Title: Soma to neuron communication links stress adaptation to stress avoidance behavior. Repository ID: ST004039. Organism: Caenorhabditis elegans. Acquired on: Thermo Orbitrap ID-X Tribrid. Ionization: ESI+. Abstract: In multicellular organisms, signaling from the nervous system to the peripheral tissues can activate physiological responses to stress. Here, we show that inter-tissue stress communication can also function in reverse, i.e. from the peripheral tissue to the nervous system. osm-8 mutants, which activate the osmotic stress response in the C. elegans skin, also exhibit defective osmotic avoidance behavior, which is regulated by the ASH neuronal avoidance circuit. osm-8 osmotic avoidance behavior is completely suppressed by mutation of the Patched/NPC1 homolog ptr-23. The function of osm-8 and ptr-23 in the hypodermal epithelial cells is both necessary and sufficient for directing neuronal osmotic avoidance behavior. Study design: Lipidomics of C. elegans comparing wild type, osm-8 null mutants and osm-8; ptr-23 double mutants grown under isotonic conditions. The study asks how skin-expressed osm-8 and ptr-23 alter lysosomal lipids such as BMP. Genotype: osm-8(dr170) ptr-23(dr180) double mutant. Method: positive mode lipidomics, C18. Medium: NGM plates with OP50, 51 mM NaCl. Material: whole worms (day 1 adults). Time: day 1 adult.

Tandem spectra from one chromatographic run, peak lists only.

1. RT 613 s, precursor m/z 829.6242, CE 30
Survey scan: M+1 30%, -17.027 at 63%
141.1496	5
146.9816	73
150.1626	6
184.0729	77
185.0758	8
313.3549	5
354.4240	4
625.5165	24
647.4995	100
647.6259	7
688.4412	5
771.4925	33

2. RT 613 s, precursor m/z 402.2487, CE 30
59.6167	79
75.7797	79
100.6411	80
139.0211	97
176.4818	100
183.2956	87
355.7976	79

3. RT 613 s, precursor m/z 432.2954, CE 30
88.1122	100
100.0546	64
266.8403	65
310.3257	73
398.0624	76

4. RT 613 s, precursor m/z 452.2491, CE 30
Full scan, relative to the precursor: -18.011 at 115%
54.6356	87
57.6096	84
65.0806	100
69.5513	83
95.0855	80
129.6167	85
151.2968	74
159.0555	92
200.5100	89

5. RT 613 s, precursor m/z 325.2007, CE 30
85.6437	93
100.2844	100

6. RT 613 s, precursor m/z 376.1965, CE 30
70.8882	95
77.1032	89
88.1119	100
180.0529	91
198.9003	84

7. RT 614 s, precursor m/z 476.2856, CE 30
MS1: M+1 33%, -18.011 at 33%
53.6860	77
58.7586	77
117.5254	79
417.3878	100

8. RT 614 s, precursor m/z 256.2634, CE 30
74.1967	25
84.3853	26
189.6217	30
256.2645	100

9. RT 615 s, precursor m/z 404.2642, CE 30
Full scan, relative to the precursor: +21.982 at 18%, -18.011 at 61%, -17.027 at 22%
62.3539	92
78.6461	100
106.0963	86
139.6169	89
183.5283	95
185.3660	83

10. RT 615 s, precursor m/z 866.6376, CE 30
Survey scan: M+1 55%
103.9163	10
182.1920	9
184.0730	100
185.0775	24

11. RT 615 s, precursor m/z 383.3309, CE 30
50.0672	24
56.0429	23
75.9459	27
111.9121	21
201.7639	27
343.1139	25
383.3316	100

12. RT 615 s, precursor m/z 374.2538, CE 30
88.1117	94
97.0650	100
156.9049	88
158.9995	92
303.6707	100

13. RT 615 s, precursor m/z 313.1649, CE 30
85.8704	90
112.9040	97
236.7839	100
239.1488	91

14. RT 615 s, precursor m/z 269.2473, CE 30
89.6017	84
102.5104	100
107.5050	94
109.0177	80
125.7438	88
164.8381	88

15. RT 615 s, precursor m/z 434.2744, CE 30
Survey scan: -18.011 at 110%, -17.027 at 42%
54.5239	100
62.8479	84
73.9647	86
102.7506	94
125.0670	89

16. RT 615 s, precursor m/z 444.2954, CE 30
64.3754	81
66.6525	83
84.8443	82
102.3840	89
102.7830	83
134.1210	82
146.2536	100
194.1808	72

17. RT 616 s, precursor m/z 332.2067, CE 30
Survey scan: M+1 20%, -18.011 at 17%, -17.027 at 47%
51.6311	100
80.5579	81
85.5307	93
136.8079	80
169.0855	94
243.5601	89

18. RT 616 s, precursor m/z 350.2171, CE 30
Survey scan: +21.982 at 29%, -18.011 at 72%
134.9709	96
179.0947	87
267.0267	100
269.0254	92
347.7990	88

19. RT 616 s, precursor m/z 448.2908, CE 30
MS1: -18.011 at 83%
88.1122	100
197.1207	45
231.2285	44
272.2734	45

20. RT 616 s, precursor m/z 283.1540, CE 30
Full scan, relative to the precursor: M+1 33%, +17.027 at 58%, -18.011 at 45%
51.1289	86
55.2049	100
63.2983	74
150.4971	86
154.1532	86
169.7285	86

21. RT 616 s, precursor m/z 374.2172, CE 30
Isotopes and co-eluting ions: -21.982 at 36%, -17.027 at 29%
104.1045	100
192.0773	81
243.7660	73
317.1675	93

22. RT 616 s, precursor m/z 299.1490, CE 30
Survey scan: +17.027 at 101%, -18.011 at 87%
80.9997	85
97.8012	88
272.2472	100

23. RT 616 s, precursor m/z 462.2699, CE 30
58.9049	92
61.1104	100
70.8066	97
80.7388	89
100.9570	90
147.5930	87

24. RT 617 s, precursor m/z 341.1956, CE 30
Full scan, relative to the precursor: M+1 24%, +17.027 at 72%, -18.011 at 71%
51.1550	78
55.7366	77
71.6312	86
97.0641	100
190.8457	97

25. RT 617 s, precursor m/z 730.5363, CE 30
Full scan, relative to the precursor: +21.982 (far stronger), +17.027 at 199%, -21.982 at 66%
184.0736	100
285.9892	52
306.0385	57
368.6643	60
375.7760	79
526.7113	63
659.1631	62

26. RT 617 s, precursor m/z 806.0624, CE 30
86.0965	6
146.9820	11
184.0731	100
600.5079	2
622.4920	12
746.4849	4

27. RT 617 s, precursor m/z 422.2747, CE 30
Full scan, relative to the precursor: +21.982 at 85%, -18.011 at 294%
62.0460	88
62.7272	87
94.3692	84
97.8288	94
107.4363	88
128.9779	100
164.0150	96

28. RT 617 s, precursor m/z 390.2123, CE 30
71.0855	14
114.9699	16
149.0229	100
167.0334	24
228.9980	15
343.1835	16

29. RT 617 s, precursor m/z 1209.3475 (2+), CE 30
184.0741	100
633.4925	44
793.5281	41
816.5494	67

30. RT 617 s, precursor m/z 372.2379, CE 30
63.9492	97
232.8475	100
255.2533	94
355.2092	96

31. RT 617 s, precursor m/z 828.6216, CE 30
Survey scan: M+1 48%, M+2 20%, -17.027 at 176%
184.0731	100
770.5650	7

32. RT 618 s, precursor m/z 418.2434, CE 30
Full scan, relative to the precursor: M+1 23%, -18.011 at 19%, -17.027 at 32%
133.3815	81
215.2635	100
229.3557	98
358.4387	90

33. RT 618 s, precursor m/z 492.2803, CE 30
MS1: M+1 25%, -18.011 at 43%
102.1277	86
309.0255	82
364.6637	100
426.2312	95

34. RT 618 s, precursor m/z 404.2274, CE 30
71.1021	50
88.1117	100
106.3697	46
136.2014	50
252.5974	49

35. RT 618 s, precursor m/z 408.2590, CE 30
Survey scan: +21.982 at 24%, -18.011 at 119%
74.7923	86
75.4511	90
104.3590	86
174.8001	100

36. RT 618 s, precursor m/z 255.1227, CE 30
57.3699	74
69.1844	72
81.1039	78
101.5639	71
127.9867	89
152.7383	78
191.1790	100
212.3739	71

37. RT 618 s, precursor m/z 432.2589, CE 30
66.5520	98
88.1123	100
208.3934	82
208.4736	88

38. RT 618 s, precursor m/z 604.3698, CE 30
76.0162	60
107.0445	56
228.2654	62
427.2503	100

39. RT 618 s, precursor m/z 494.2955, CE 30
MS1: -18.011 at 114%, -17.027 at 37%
57.3062	84
58.5914	93
180.4475	78
187.1100	75
194.2110	100
231.7302	88
282.8173	70

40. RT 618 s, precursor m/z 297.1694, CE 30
58.7265	94
66.2454	98
82.4983	83
100.9807	100
105.0267	91
124.1942	93
143.4964	92

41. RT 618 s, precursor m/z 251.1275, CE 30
54.2898	80
99.0820	100
103.9798	75

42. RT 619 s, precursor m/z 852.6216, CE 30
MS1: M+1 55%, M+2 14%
184.0731	100
794.5705	7

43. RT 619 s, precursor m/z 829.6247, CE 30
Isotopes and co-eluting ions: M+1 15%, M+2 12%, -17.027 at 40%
93.0695	4
134.1525	3
146.9815	81
184.0730	74
185.0775	11
417.9407	3
524.4391	3
625.5175	23
647.3611	4
647.5006	100
771.4835	41

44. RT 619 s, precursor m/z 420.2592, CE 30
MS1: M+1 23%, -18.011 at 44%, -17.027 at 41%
50.3901	98
53.5235	87
92.6491	100
143.2568	85
175.4570	92

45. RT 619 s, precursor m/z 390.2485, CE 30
71.0695	12
118.9922	11
149.0230	100
282.3149	11
310.1287	12

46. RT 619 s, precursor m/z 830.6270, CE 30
95.0855	2
146.9816	94
184.0735	12
489.2393	2
625.5188	23
626.5206	3
647.5009	100
648.5041	15
771.4921	36
772.5005	5

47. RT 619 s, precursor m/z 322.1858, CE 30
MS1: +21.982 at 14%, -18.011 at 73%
77.0318	79
93.3138	100
106.5108	76
121.8068	87
121.8964	80
153.5824	85
170.4559	81

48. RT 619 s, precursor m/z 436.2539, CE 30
101.0592	31
149.0234	100
243.9449	29
293.8707	33

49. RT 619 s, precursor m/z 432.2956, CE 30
60.7278	32
88.1122	100
89.9764	30
135.0805	31
180.6057	31

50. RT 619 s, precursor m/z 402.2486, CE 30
72.9977	49
88.1117	100
215.0331	44
327.7783	48

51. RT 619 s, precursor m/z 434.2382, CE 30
94.0925	96
96.0882	92
97.0039	91
118.0607	100
